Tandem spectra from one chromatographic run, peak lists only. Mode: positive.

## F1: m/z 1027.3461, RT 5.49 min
<MZ>94.982 174.091 181.049 210.100 224.131 253.070 265.132 336.158 348.164 365.185 397.210 398.213 399.207 437.195 525.217 526.214 855.289 866.279</MZ>
<h>18 95 53 23 23 62 24 29 18 27 100 22 17 19 42 17 29 25</h>

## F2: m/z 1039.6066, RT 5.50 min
<MZ>106.072 160.044 171.119 237.100 272.135 276.123 303.861 521.089 524.151 528.928 537.158 537.392 538.210 538.395 538.465 539.395 541.605 679.140</MZ>
<h>5 7 4 4 5 5 5 4 4 5 4 100 4 42 4 11 4 4</h>

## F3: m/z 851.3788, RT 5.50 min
<MZ>99.092 270.919 273.098 274.343 291.111 303.112 335.145 340.111 348.154 353.162 354.240 401.150 437.189 466.827 544.174 579.075 583.350 807.989</MZ>
<h>19 19 23 20 23 19 21 20 23 19 22 19 100 23 20 20 22 35</h>

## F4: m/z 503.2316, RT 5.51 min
<MZ>117.068 147.082 159.081 164.981 171.078 179.083 199.117 213.129 225.122 235.155 249.125 253.155 260.122 261.121 265.158 275.143 339.163 341.156</MZ>
<h>19 28 100 20 44 18 23 29 25 20 37 19 23 21 25 34 25 20</h>

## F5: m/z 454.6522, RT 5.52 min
<MZ>168.964 170.963 171.965 174.092 175.096 181.048 200.105 209.084 240.036 242.033 253.065 335.157 350.172 366.190 369.188 397.210 411.218 442.240</MZ>
<h>100 84 9 27 9 35 7 5 11 10 5 6 5 6 6 5 6 5</h>

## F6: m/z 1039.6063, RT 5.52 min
<MZ>220.809 295.769 323.172 374.099 444.489 480.201 514.206 537.392 538.396 539.394 543.214 683.197 696.281 712.179 724.293 802.123 899.328 954.293</MZ>
<h>19 11 18 12 12 13 12 100 51 12 14 14 12 14 14 13 13 14</h>

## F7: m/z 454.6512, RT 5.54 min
<MZ>68.987 90.047 110.107 157.978 168.966 170.962 181.051 199.055 240.043 242.036 288.137 336.141 351.188 368.172 369.195 380.194 397.229 442.240</MZ>
<h>11 19 9 10 92 100 38 10 21 16 10 14 13 9 9 14 10 10</h>

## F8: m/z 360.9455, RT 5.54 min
<MZ>165.021 167.018 170.978 197.999 198.972 250.986 252.991 273.997 274.997 275.991 308.963 310.958 343.931 344.933 345.931 346.933 347.927 358.956</MZ>
<h>19 17 17 18 30 18 17 100 14 35 14 27 75 16 77 17 27 45</h>

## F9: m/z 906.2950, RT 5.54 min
<MZ>58.905 89.045 120.124 140.964 146.090 168.964 170.963 171.972 182.983 200.949 237.296 240.037 240.971 241.038 242.035 243.036 409.150 881.723</MZ>
<h>5 6 6 8 6 45 33 6 6 7 5 100 5 22 94 23 7 6</h>

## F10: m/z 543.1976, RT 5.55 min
<MZ>209.979 237.167 293.077 324.159 337.956 342.394 356.085 393.090 404.073 406.060 407.666 410.133 416.124 427.998 433.223 442.465 449.294 451.495</MZ>
<h>86 82 58 66 62 57 58 65 74 66 66 72 85 58 68 100 65 66</h>

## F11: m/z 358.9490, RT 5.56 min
<MZ>163.030 165.023 170.977 198.000 198.972 200.970 242.024 250.987 252.987 272.996 273.996 274.999 275.992 276.996 283.264 310.964 343.932 345.929</MZ>
<h>10 14 20 14 29 14 9 16 10 14 100 19 33 11 12 8 47 47</h>

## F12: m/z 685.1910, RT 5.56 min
<MZ>106.064 131.083 145.098 155.109 174.976 220.224 244.204 298.029 339.077 351.178 353.141 354.097 354.173 355.097 356.094 372.107 455.076 670.881</MZ>
<h>9 9 9 11 10 9 10 23 11 10 12 100 9 17 37 20 9 10</h>

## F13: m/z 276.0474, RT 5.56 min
<MZ>98.997 99.945 107.046 114.956 117.040 123.034 147.035 154.018 156.078 165.900 169.970 170.969 176.004 177.099 184.110 186.130 201.051 216.000</MZ>
<h>57 93 59 49 64 49 57 100 51 54 51 91 59 52 53 47 48 49</h>

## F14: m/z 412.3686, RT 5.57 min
<MZ>102.091 107.082 113.061 133.066 135.077 137.024 145.048 162.970 172.886 181.087 181.988 202.109 255.232 283.258 286.067 312.294 313.288 388.282</MZ>
<h>39 23 23 55 24 31 49 25 23 27 22 22 100 44 23 52 22 23</h>

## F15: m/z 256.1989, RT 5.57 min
<MZ>54.902 72.949 131.088 136.826 143.075 145.031 154.081 156.077 170.098 171.104 172.074 172.107 173.104 184.111 185.112 197.102 198.130 200.972</MZ>
<h>14 13 13 15 14 14 14 25 17 100 13 19 19 29 24 14 14 13</h>

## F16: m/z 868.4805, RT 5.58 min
<MZ>160.054 205.061 238.859 255.116 273.779 320.400 334.082 422.940 470.761 476.448 530.178 534.904 536.328 537.395 538.394 539.395 580.742 625.554</MZ>
<h>11 11 9 8 11 11 8 10 10 8 10 8 11 100 64 12 9 8</h>

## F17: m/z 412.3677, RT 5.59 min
<MZ>82.950 107.081 119.087 123.117 124.116 133.063 133.894 145.050 162.062 164.144 184.139 202.109 282.881 283.260 324.216 334.860 345.121 351.865</MZ>
<h>44 36 35 64 28 56 28 41 29 27 38 100 37 83 29 30 33 41</h>

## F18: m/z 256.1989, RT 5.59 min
<MZ>123.114 156.081 168.916 170.030 170.094 171.106 172.063 188.008 194.904 196.103 198.121 198.909 199.926 200.143 215.100 217.072 224.086 249.074</MZ>
<h>29 27 24 19 51 100 21 20 22 21 22 21 20 22 22 27 23 30</h>

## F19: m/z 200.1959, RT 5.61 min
<MZ>45.036 86.997 100.989 115.059 120.950 121.022 130.071 138.945 142.076 145.078 156.961 161.091 168.918 170.084 174.910 184.096 198.123</MZ>
<h>28 50 38 50 43 44 47 37 39 100 43 47 24 41 24 37 58</h>

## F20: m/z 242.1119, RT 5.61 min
<MZ>125.907 130.064 141.048 158.095 163.183 168.104 171.109 174.032 179.067 180.079 181.087 197.122 199.116 208.075 209.081 210.084 223.110 224.107</MZ>
<h>14 16 13 16 13 13 15 18 14 48 26 14 15 37 100 14 19 70</h>

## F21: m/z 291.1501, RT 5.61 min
<MZ>118.000 146.058 148.050 148.069 150.084 159.080 159.123 161.093 162.125 175.078 175.110 177.096 190.975 217.163 233.153 234.163 246.167 249.182</MZ>
<h>44 50 42 38 35 40 48 34 35 30 34 30 35 40 100 40 41 94</h>

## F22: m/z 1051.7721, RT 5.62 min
<MZ>157.086 250.228 308.107 323.206 331.278 387.172 419.158 507.873 514.218 516.142 537.389 538.396 538.458 539.395 540.383 612.766 671.787 809.510</MZ>
<h>10 9 10 13 11 10 11 9 9 10 100 46 11 24 9 9 12 15</h>

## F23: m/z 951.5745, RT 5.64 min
<MZ>134.942 173.085 304.072 316.319 331.011 344.138 437.138 437.194 438.199 439.194 537.393 538.400 539.399 653.055 683.852 727.112 731.315 835.621</MZ>
<h>11 13 9 13 9 11 11 69 14 15 100 34 17 11 11 11 9 10</h>

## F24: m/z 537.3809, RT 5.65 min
<MZ>95.006 123.010 142.998 165.020 188.841 215.123 217.817 292.070 302.945 321.952 343.386 367.274 368.802 370.210 379.962 404.361 419.269 535.384</MZ>
<h>86 72 82 79 86 77 98 98 81 77 93 75 81 93 74 100 79 75</h>

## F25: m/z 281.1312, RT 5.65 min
<MZ>105.070 111.047 128.002 133.065 149.017 153.976 156.085 158.073 182.095 197.136 203.872 203.914 212.150 221.001 226.093 233.081 249.150 264.180</MZ>
<h>32 46 37 100 48 45 47 44 31 63 31 32 48 39 44 45 53 37</h>

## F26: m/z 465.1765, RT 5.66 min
<MZ>52.036 83.006 123.116 146.991 148.887 173.059 188.880 189.833 199.080 202.977 205.010 221.152 231.143 268.236 305.201 311.910 341.162 430.072</MZ>
<h>81 56 74 56 79 75 56 96 78 74 71 60 84 74 68 100 63 76</h>

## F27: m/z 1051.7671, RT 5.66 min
<MZ>129.051 189.126 240.168 289.148 313.995 369.195 383.750 465.156 487.385 537.395 538.100 538.393 539.392 540.406 541.434 601.497 705.227 943.989</MZ>
<h>13 7 6 6 7 7 8 7 8 100 9 37 15 7 6 6 7 10</h>

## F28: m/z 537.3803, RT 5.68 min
<MZ>110.975 145.103 152.995 160.056 212.858 253.003 269.120 277.053 287.975 343.426 361.170 365.191 383.836 410.036 417.994 498.201 518.026 522.593</MZ>
<h>56 56 68 59 56 58 56 85 58 100 85 70 63 58 74 58 68 79</h>

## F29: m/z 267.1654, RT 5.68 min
<MZ>69.961 86.025 95.046 98.985 128.968 133.062 136.991 142.074 162.001 166.080 171.104 177.929 229.117 236.092 237.130 245.123 249.071 249.112</MZ>
<h>8 8 11 100 8 9 7 7 9 8 8 9 7 6 9 8 8 9</h>

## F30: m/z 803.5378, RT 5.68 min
<MZ>203.054 226.956 233.087 246.902 264.875 267.838 275.102 280.739 289.148 426.908 477.814 524.205 529.670 537.394 538.400 539.391 540.397 708.317</MZ>
<h>7 5 5 8 5 5 7 7 13 6 6 8 5 100 56 8 7 7</h>

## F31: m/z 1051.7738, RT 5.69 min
<MZ>124.902 259.077 278.117 289.155 333.093 353.132 356.927 401.393 513.434 516.890 537.390 537.480 538.391 539.394 551.198 629.463 761.406 808.312</MZ>
<h>10 13 10 11 10 12 11 12 11 10 100 10 32 31 12 9 13 9</h>

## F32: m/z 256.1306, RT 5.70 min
<MZ>91.053 92.054 97.993 100.111 106.064 154.901 155.014 156.011 157.012 159.108 168.964 170.098 171.105 172.034 202.881 214.100 224.134 230.034</MZ>
<h>95 47 22 65 21 23 100 19 39 27 21 18 60 35 20 27 18 18</h>

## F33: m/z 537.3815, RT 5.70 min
<MZ>129.147 152.025 209.097 229.045 257.095 278.123 279.115 332.093 333.099 402.049 403.054 405.070 407.054 420.062 459.110 461.113 462.108 463.110</MZ>
<h>25 33 26 33 36 35 72 37 37 36 25 30 34 27 100 98 26 41</h>

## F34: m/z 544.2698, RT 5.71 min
<MZ>114.852 172.042 177.026 177.974 202.108 209.777 233.087 233.120 238.223 271.161 278.131 279.151 287.196 289.152 290.156 291.143 293.142 307.168</MZ>
<h>31 25 27 24 26 32 100 24 25 26 25 25 88 89 50 43 34 26</h>

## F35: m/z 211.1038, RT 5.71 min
<MZ>100.017 104.932 137.953 139.020 151.008 161.990 162.027 163.021 164.019 165.988 167.035 171.112 177.996 184.001 185.026 189.063 194.978 201.043</MZ>
<h>82 100 69 64 71 63 70 73 63 73 66 60 66 62 59 66 63 60</h>

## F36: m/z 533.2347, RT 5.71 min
<MZ>152.025 278.118 279.121 280.114 296.129 334.102 403.061 459.114 461.106</MZ>
<h>3 100 16 5 6 3 4 11 6</h>

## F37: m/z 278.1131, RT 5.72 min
<MZ>71.909 99.001 123.045 129.066 132.072 141.070 147.059 148.926 153.077 155.013 155.096 160.117 165.075 183.081 183.877 211.070 222.107 239.068</MZ>
<h>21 19 28 33 20 21 24 23 19 20 21 23 31 26 21 39 20 100</h>

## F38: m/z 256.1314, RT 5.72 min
<MZ>52.006 65.070 75.012 79.877 91.054 92.058 100.112 101.115 119.059 120.083 131.088 146.097 154.065 155.016 156.016 157.009 172.043 214.094</MZ>
<h>8 6 6 6 91 28 26 6 8 7 6 7 8 100 8 7 7 14</h>

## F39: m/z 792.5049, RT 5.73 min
<MZ>278.119 537.393 538.399 539.397 540.402</MZ>
<h>4 100 43 13 3</h>

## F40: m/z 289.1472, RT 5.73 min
<MZ>119.082 127.052 131.083 133.064 146.073 159.073 160.087 165.022 175.113 187.100 194.977 203.105 204.165 219.131 233.163 234.158 245.126 249.187</MZ>
<h>40 45 34 34 78 34 34 52 34 38 42 36 42 57 35 45 36 100</h>

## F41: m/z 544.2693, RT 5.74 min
<MZ>77.944 137.096 188.060 194.032 208.028 233.090 235.069 254.117 289.153 290.159 291.155 291.197 307.166 331.123 347.210 377.000 404.677 541.281</MZ>
<h>10 10 11 10 10 37 14 19 100 31 33 10 12 10 10 10 11 11</h>

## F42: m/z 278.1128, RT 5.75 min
<MZ>52.979 95.050 103.054 117.066 119.079 120.054 121.029 132.935 155.086 183.082 184.002 186.093 196.045 198.931 201.042 238.112 239.070 260.132</MZ>
<h>36 41 42 41 38 47 39 43 35 42 38 39 36 36 37 36 100 36</h>

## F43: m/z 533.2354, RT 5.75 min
<MZ>117.907 123.019 186.962 222.104 229.048 275.124 277.215 277.918 278.118 279.120 280.114 293.114 296.127 334.955 402.674 459.115 465.241 490.131</MZ>
<h>3 4 3 4 3 5 6 3 100 23 4 10 12 3 4 5 3 4</h>

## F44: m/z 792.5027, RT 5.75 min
<MZ>537.392 538.396 539.399</MZ>
<h>100 41 12</h>

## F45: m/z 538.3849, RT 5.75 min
<MZ>128.952 156.952 193.127 196.929 266.049 274.099 278.121 280.114 281.111 281.206 284.074 284.749 321.959 395.473 430.047 463.107 536.351 538.390</MZ>
<h>49 51 50 71 59 58 56 64 87 52 66 49 52 49 53 55 77 100</h>

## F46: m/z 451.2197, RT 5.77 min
<MZ>109.065 136.087 169.991 178.009 183.018 196.087 203.068 212.110 233.117 244.105 308.877 317.060 394.216 401.182 407.091 424.100 432.408 435.260</MZ>
<h>93 81 74 69 74 74 79 83 69 95 88 81 90 69 71 100 81 78</h>

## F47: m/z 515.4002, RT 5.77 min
<MZ>101.941 115.023 116.026 120.070 132.991 133.069 143.016 144.014 161.050 173.091 183.123 185.101 230.907 264.160 285.138 302.883 342.012 365.142</MZ>
<h>39 84 60 33 32 30 100 28 45 35 30 29 29 31 32 43 31 29</h>

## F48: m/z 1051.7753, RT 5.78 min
<MZ>228.013 325.117 376.834 451.199 463.175 486.801 494.335 533.755 537.323 537.394 538.396 539.401 540.402 597.793 666.055 687.209 729.439 771.662</MZ>
<h>5 5 5 5 6 5 5 5 7 100 41 26 11 6 5 5 5 5</h>

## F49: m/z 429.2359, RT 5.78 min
<MZ>95.939 101.065 111.042 119.082 153.130 157.091 167.051 181.993 194.185 211.117 219.009 237.036 269.257 281.891 287.115 362.840 381.967 426.201</MZ>
<h>45 40 100 37 36 40 40 45 42 35 35 55 37 47 50 40 36 42</h>

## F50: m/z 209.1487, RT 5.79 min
<MZ>96.089 105.064 107.082 109.100 110.075 117.066 121.064 123.079 133.100 137.059 137.093 143.997 149.062 149.125 179.111 180.111 194.128 209.152</MZ>
<h>40 28 45 36 27 36 37 40 39 48 35 29 30 47 100 27 39 89</h>

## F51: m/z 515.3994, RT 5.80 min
<MZ>105.000 115.024 123.116 143.020 144.009 202.105 243.797 252.953 274.181 280.143 297.840 301.209 302.197 315.114 316.178 371.246 407.164 458.406</MZ>
<h>43 100 36 83 33 31 36 36 46 34 37 30 36 39 34 36 42 36</h>

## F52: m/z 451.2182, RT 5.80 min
<MZ>142.989 179.939 194.946 196.910 202.102 235.167 240.026 246.890 247.932 309.164 316.100 323.221 327.047 331.203 369.123 403.065 407.264 419.220</MZ>
<h>86 53 88 76 59 71 54 59 100 59 81 93 51 61 69 46 66 59</h>

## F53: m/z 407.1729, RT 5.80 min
<MZ>133.066 157.024 192.942 212.144 220.059 222.041 245.051 250.877 278.214 288.154 297.768 301.209 308.979 323.217 343.246 363.166 404.257 407.175</MZ>
<h>49 44 37 45 36 41 36 40 46 46 41 36 47 40 36 54 40 100</h>

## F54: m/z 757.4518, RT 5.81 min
<MZ>133.069 243.111 249.131 264.995 328.863 343.168 354.251 389.935 405.098 407.181 422.012 423.702 510.997 537.399 538.395 541.239 648.430 656.244</MZ>
<h>49 53 46 60 46 57 48 56 51 65 53 47 51 100 52 56 56 56</h>

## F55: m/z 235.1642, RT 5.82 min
<MZ>99.934 105.070 107.047 121.062 122.082 123.042 133.065 133.097 135.037 145.060 149.060 160.124 163.077 167.973 179.106 196.036 206.054 219.138</MZ>
<h>7 7 26 7 8 19 8 15 8 7 9 7 12 7 100 7 7 10</h>

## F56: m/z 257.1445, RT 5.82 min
<MZ>101.119 128.059 129.073 138.962 143.981 145.086 156.083 157.079 158.094 170.099 171.102 172.111 184.113 189.085 208.933 212.150 233.284 255.183</MZ>
<h>49 51 58 51 48 58 57 54 60 88 54 100 57 54 59 49 52 52</h>

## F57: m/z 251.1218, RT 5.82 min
<MZ>50.044 98.976 103.058 105.070 107.052 118.046 133.066 134.067 137.062 165.122 167.064 178.950 180.076 184.077 205.081 214.992 231.091 249.184</MZ>
<h>25 25 33 78 33 25 100 25 45 24 28 24 24 32 22 25 22 28</h>

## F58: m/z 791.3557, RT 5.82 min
<MZ>108.974 128.158 273.928 275.161 320.122 346.309 361.181 407.181 408.188 409.197 410.175 453.273 459.139 537.388 537.453 538.399 543.891 661.767</MZ>
<h>7 8 8 9 7 8 8 100 30 8 8 7 7 28 9 17 7 7</h>

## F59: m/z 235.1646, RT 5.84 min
<MZ>96.050 105.068 107.049 117.070 119.086 121.066 123.045 133.097 135.043 135.079 143.088 149.095 159.115 163.078 175.108 177.091 179.107 180.109</MZ>
<h>4 8 20 8 6 6 20 4 6 11 4 8 6 5 5 5 100 14</h>

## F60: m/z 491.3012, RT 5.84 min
<MZ>165.084 173.038 225.971 247.065 257.152 258.153 263.152 272.142 275.157 275.182 285.259 373.138 380.733 380.785 383.158 387.272 389.227 389.747</MZ>
<h>18 14 15 15 100 48 15 15 25 14 17 15 14 13 13 13 15 13</h>

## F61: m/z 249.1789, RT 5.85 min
<MZ>79.984 101.949 107.066 129.081 133.063 137.058 162.082 179.971 193.120 194.127 204.088 205.118</MZ>
<h>51 90 43 46 44 57 43 30 100 30 33 28</h>

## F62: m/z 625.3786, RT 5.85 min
<MZ>122.939 127.038 156.070 171.933 215.089 235.164 239.084 246.924 294.893 300.229 331.112 333.133 337.086 391.204 402.227 536.135 559.708 622.408</MZ>
<h>59 51 57 51 53 100 49 61 51 64 57 68 55 50 52 75 59 52</h>

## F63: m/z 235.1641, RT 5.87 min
<MZ>48.950 104.990 107.051 115.052 122.111 123.043 134.007 149.098 156.098 156.932 163.074 164.072 179.108 180.106 181.961 191.102 219.133 235.167</MZ>
<h>24 22 22 33 29 25 22 22 23 23 79 22 100 41 23 38 39 69</h>

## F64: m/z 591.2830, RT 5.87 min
<MZ>116.155 166.935 206.889 216.972 230.106 238.088 239.157 305.869 306.960 307.142 307.225 307.253 308.147 309.151 327.155 382.005 411.117 465.246</MZ>
<h>4 4 4 4 4 4 4 4 4 100 4 4 33 10 5 4 4 4</h>

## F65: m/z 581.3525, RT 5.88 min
<MZ>127.038 136.059 139.072 141.049 155.068 171.067 224.936 242.952 243.120 244.136 251.193 296.039 353.147 360.867 431.249 449.876 469.169 519.717</MZ>
<h>60 52 53 54 60 100 88 58 51 54 58 52 51 66 71 61 55 61</h>

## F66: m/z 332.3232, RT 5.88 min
<MZ>53.989 91.055 99.932 104.058 109.062 121.064 121.079 121.100 145.051 149.095 167.079 169.973 194.091 198.054 219.039 240.267 241.275 275.107</MZ>
<h>39 29 30 34 28 48 28 50 29 38 28 31 32 31 100 89 40 32</h>

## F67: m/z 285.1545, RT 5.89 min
<MZ>71.072 103.053 107.074 107.088 120.094 122.058 140.848 141.015 143.055 147.113 158.093 173.034 185.120 186.962 198.131 209.117 212.147 226.156</MZ>
<h>22 21 22 25 29 21 28 25 20 36 23 100 44 22 20 23 21 23</h>

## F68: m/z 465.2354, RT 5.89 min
<MZ>90.100 134.969 182.972 187.070 197.116 203.017 204.073 234.993 240.943 269.120 306.855 313.198 314.012 314.390 318.906 341.018 353.153 417.921</MZ>
<h>51 41 39 34 40 43 34 37 47 40 39 36 42 44 46 37 100 47</h>

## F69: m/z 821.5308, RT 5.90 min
<MZ>189.055 243.141 285.108 307.141 312.188 317.854 345.199 371.173 403.201 414.919 447.852 473.222 537.389 538.395 539.386 597.399 610.817 703.245</MZ>
<h>9 8 9 9 9 10 8 11 9 10 9 10 100 48 19 10 10 9</h>

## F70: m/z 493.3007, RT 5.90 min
<MZ>113.054 145.005 182.976 202.109 220.936 224.889 232.088 233.053 248.054 259.125 359.100 378.048 381.187 383.107 406.036 408.051 409.057 491.122</MZ>
<h>80 82 71 84 100 84 66 77 74 75 72 74 85 71 95 66 87 75</h>

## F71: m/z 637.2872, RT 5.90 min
<MZ>164.963 168.939 172.034 178.886 198.976 205.909 216.913 243.114 283.068 307.144 337.115 339.110 353.145 360.206 386.676 405.158 418.694 635.427</MZ>
<h>38 45 41 32 30 32 40 42 31 28 57 29 41 41 27 47 34 100</h>

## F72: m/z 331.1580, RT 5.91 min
<MZ>91.047 93.070 105.068 109.005 114.089 121.066 127.018 135.104 149.093 150.096 159.096 187.020 202.102 205.030 219.043 220.050 240.266 288.999</MZ>
<h>41 49 54 49 43 46 41 49 42 85 44 57 50 46 100 43 79 46</h>

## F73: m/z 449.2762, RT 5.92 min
<MZ>114.089 142.062 211.125 217.063 232.965 244.210 252.004 275.194 285.021 286.171 323.228 389.240 407.304 410.455 429.067 431.089 432.076 432.113</MZ>
<h>71 65 70 83 70 71 71 76 92 73 67 70 88 68 71 100 92 71</h>

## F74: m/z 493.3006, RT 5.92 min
<MZ>120.091 132.945 147.985 193.027 257.152 262.793 263.197 309.318 327.144 335.039 369.111 373.110 386.864 392.289 405.178 408.232 478.297 493.307</MZ>
<h>27 24 34 27 22 20 21 22 25 27 23 23 23 22 27 26 22 100</h>

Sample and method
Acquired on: maXis
Preparation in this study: Stock compounds (10 mM DMSO) pooled per row into methanol, diluted to 10 µM; Kinetex C18 column, 7 min water-acetonitrile gradient with 0.1% formic acid; Bruker maXis qTOF, positive ESI, data-dependent MS/MS.
Extract: methanol
Dose: 10 µM
Run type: standard
Data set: NIH Pharmacologically Active Library
Repository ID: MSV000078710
